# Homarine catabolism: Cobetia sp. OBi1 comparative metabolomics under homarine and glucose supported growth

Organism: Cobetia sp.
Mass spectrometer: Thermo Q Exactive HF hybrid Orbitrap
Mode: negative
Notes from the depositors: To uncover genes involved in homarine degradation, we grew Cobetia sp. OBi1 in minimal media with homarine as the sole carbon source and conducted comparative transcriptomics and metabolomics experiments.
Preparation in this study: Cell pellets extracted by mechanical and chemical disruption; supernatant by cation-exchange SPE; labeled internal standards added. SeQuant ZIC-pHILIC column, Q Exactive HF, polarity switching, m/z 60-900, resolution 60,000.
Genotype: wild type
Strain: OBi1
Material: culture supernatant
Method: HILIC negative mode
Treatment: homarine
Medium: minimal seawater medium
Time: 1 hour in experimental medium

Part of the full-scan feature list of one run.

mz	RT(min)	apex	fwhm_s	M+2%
137.035	11.33	1.3e5	5	-
125.035	11.33	1.1e5	7	-
173.046	11.33	8.5e4	18	-
181.014	11.35	2.0e5	15	-
115.003	11.35	8.5e4	21	-
413.054	11.35	6.5e4	13	-
336.899	11.36	1.2e5	86	-
146.024	11.36	1.2e5	15	-
212.938	11.36	1.1e5	52	-
72.008	11.36	9.7e4	16	-
113.024	11.36	6.8e4	12	-
96.984	11.38	2.5e5	56	-
155.059	11.38	2.0e5	57	-
61.027	11.38	1.0e5	45	-
293.892	11.38	8.0e4	22	-
158.016	11.38	6.5e4	8	-
212.018	11.39	1.1e5	17	-
406.903	11.39	1.0e5	8	-
200.987	11.39	5.0e4	8	-
93.017	11.41	7.9e4	11	-
166.014	11.42	7.3e4	6	-
239.140	11.42	7.0e4	4	-
68.013	11.44	3.4e5	5	-
120.056	11.44	2.8e5	11	-
157.051	11.44	2.5e5	6	-
122.035	11.44	2.4e5	10	-
111.055	11.44	2.3e5	5	-
118.040	11.44	2.2e5	6	-
131.035	11.44	2.2e5	10	-
133.051	11.44	1.9e5	3	-
108.019	11.44	1.8e5	6	-
61.001	11.44	1.8e5	11	-
147.067	11.44	1.5e5	14	-
174.962	11.44	1.3e5	151	-
162.067	11.44	1.2e5	6	-
144.056	11.44	9.5e4	20	-
67.029	11.44	8.8e4	10	-
96.008	11.44	7.1e4	8	-
102.055	11.46	2.1e5	20	-
128.034	11.46	1.7e5	11	-
292.892	11.47	3.0e5	135	-
159.029	11.49	7.1e4	8	-
156.943	11.50	2.0e5	81	-
215.083	11.50	6.2e4	6	-
74.024	11.52	1.7e5	30	-
269.013	11.52	9.3e4	14	-
473.283	11.52	6.6e4	17	-
148.051	11.55	2.1e5	7	-
215.010	11.55	1.9e5	221	-
191.056	11.55	1.1e5	15	-
136.936	11.55	7.4e4	11	-
227.202	11.55	6.3e4	9	-
242.997	11.56	3.4e5	13	-
114.935	11.60	6.9e4	38	-
158.016	11.60	5.0e4	4	-
120.994	11.60	4.8e4	11	-
341.110	11.63	1.9e5	28	-
134.960	11.63	1.3e5	119	-
117.928	11.63	7.2e4	35	-
88.039	11.64	6.4e4	6	-
246.930	11.66	7.6e4	12	-
100.039	11.66	7.4e4	23	-
93.017	11.66	6.6e4	18	-
314.931	11.67	5.9e4	30	-
152.035	11.69	7.1e4	32	-
138.022	11.69	6.5e4	10	-
159.011	11.69	5.4e4	12	-
103.998	11.69	5.2e4	8	-
132.029	11.71	1.6e5	19	-
200.997	11.71	6.9e4	32	-
147.029	11.72	3.3e5	10	-
159.029	11.72	8.2e4	7	-
252.931	11.72	7.9e4	39	-
162.960	11.72	7.2e4	7	-
227.140	11.75	1.1e5	68	-
312.900	11.75	7.1e4	15	-
142.980	11.75	5.3e4	6	-
228.981	11.77	1.2e5	17	-
65.997	11.77	1.0e5	14	-
177.040	11.77	7.5e4	26	-
68.013	11.78	2.9e5	19	-
370.870	11.78	8.3e4	20	-
166.014	11.78	8.0e4	7	-
121.051	11.80	3.0e5	4	-
163.062	11.80	2.6e5	23	-
131.036	11.80	2.3e5	10	-
84.008	11.80	2.3e5	78	-
130.040	11.80	2.2e5	16	-
147.067	11.80	1.5e5	8	-
108.019	11.80	1.2e5	9	-
173.083	11.80	1.1e5	8	-
121.040	11.80	9.1e4	16	-
129.030	11.80	8.2e4	13	-
61.036	11.80	8.2e4	29	-
134.972	11.80	6.1e4	6	-
143.071	11.81	6.7e4	18	-
61.027	11.84	8.9e4	60	-
297.154	11.84	8.8e4	28	-
298.914	11.84	6.3e4	21	-
61.017	11.86	1.3e5	13	-
149.046	11.86	8.0e4	12	-
227.202	11.86	5.9e4	16	-
61.001	11.88	3.6e5	30	-
199.018	11.88	1.7e5	12	-
212.131	11.88	9.6e4	8	-
117.091	11.88	9.1e4	30	-
391.909	11.88	6.5e4	12	-
136.051	11.91	2.3e5	19	-
111.055	11.91	1.4e5	27	-
124.051	11.91	1.4e5	11	-
246.930	11.91	8.3e4	28	-
283.630	11.91	7.4e4	28	-
165.040	11.91	7.2e4	14	-
96.008	11.91	7.2e4	12	-
100.039	11.91	6.5e4	16	-
157.086	11.91	6.1e4	6	-
113.024	11.91	5.7e4	11	-
82.029	11.92	2.2e5	22	-
71.013	11.92	7.1e4	7	-
259.029	11.92	5.9e4	5	-
166.022	11.94	7.1e4	14	-
117.018	11.95	1.2e5	24	-
135.035	11.95	8.6e4	20	-
111.019	11.95	6.6e4	10	-
124.019	11.95	5.0e4	14	-
219.175	11.97	6.7e4	25	-
172.007	11.97	6.4e4	5	-
162.960	11.98	5.5e4	17	-
99.008	12.00	5.7e4	5	-
122.967	12.02	7.4e4	21	-
123.929	12.02	5.4e4	8	-
202.018	12.03	3.7e5	16	-
177.078	12.03	1.0e5	26	-
277.072	12.03	7.6e4	19	-
173.083	12.05	5.0e4	7	-
102.027	12.06	1.1e5	8	-
406.903	12.06	9.2e4	12	-
147.029	12.08	3.5e5	12	-
120.037	12.08	1.5e5	9	-
123.997	12.08	5.5e4	13	-
195.906	12.08	4.5e4	7	-
170.009	12.12	1.3e5	8	-
210.996	12.12	9.9e4	6	-
61.017	12.12	8.7e4	7	-
129.018	12.12	8.5e4	5	-
182.009	12.14	8.8e4	11	-
192.998	12.14	8.7e4	11	-
128.034	12.14	7.5e4	17	-
61.005	12.14	5.0e4	7	-
200.997	12.15	8.2e4	10	-
173.011	12.15	7.8e4	7	-
114.935	12.17	8.0e4	10	-
238.949	12.17	6.3e4	20	-
143.071	12.17	5.7e4	9	-
280.905	12.17	5.6e4	9	-
96.008	12.19	6.1e4	12	-
124.020	12.19	4.6e4	15	-
145.014	12.20	7.9e4	12	-
129.030	12.20	6.4e4	9	-
145.051	12.22	3.6e5	7	-
130.040	12.22	2.6e5	7	-
146.072	12.22	5.9e4	10	-
131.036	12.23	2.7e5	7	-
118.040	12.23	2.6e5	8	-
134.035	12.23	1.9e5	7	-
159.067	12.23	1.6e5	20	-
162.067	12.23	1.3e5	6	-
111.019	12.23	7.6e4	13	-
96.056	12.23	7.6e4	18	-
133.040	12.23	6.7e4	17	-
184.063	12.23	6.5e4	6	-
137.035	12.23	6.2e4	23	-
103.039	12.25	4.1e4	7	-
133.051	12.26	1.9e5	7	-
144.056	12.26	1.1e5	7	-
109.941	12.26	4.8e4	11	-
258.922	12.29	1.2e5	79	-
227.140	12.29	9.2e4	28	-
195.906	12.33	6.0e4	5	-
341.110	12.34	7.3e4	5	-
249.970	12.34	7.2e4	17	-
71.013	12.34	6.9e4	13	-
61.001	12.36	3.2e5	21	-
81.045	12.36	2.1e5	7	-
161.009	12.36	1.2e5	8	-
167.001	12.36	6.4e4	12	-
148.051	12.37	3.1e5	4	-
65.013	12.37	2.9e5	5	-
92.024	12.37	2.9e5	5	-
82.029	12.37	2.9e5	4	-
120.056	12.37	2.8e5	5	-
136.051	12.37	2.8e5	5	-
131.036	12.37	2.5e5	5	-
105.045	12.37	2.4e5	5	-
163.062	12.37	2.3e5	6	-
123.055	12.37	2.3e5	5	-
134.035	12.37	2.2e5	4	-
157.051	12.37	2.2e5	5	-
122.035	12.37	1.9e5	4	-
150.067	12.37	1.7e5	5	-
